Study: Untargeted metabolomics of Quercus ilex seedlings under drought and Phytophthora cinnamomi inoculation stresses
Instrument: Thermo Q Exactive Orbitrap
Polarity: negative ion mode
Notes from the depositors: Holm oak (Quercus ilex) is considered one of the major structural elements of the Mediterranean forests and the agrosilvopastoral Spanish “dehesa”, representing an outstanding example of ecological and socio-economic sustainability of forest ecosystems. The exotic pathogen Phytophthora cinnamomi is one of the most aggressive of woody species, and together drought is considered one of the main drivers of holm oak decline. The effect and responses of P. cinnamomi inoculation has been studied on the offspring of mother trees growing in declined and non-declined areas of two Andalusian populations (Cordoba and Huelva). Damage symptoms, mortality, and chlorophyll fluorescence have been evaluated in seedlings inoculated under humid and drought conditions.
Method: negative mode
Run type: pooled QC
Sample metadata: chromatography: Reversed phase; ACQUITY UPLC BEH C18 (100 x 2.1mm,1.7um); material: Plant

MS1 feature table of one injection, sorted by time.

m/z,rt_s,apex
309.1190,73,4.8e5
783.0685,73,3.9e6
391.0307,73,3.0e6
282.0843,73,6.4e5
881.0455,73,5.1e5
421.1352,74,1.2e6
103.0400,75,5.8e5
182.0459,77,1.8e6
147.0662,77,1.8e6
411.0238,78,4.8e5
265.0928,79,1.6e6
609.1250,79,7.5e5
401.1088,80,5.1e5
186.0771,81,1.6e6
457.0601,81,1.4e6
463.0262,81,6.2e5
365.0486,81,5.8e5
441.0443,82,4.4e6
341.0512,82,1.2e6
377.0726,82,6.4e5
442.9922,82,6.1e5
201.0405,84,2.7e6
154.9282,87,9.0e5
315.0721,87,5.6e5
75.0087,88,8.0e5
297.1189,91,5.0e5
477.0192,93,8.4e5
515.0164,95,8.6e5
100.9335,95,2.4e6
526.0073,95,8.9e5
538.4893,95,4.8e5
933.0641,96,1.1e6
465.0203,97,6.2e5
112.9816,98,2.3e6
147.0662,98,1.1e6
176.9359,99,4.3e6
292.9235,99,7.5e5
347.0982,99,7.4e5
336.8871,100,5.5e5
100.9335,100,2.3e6
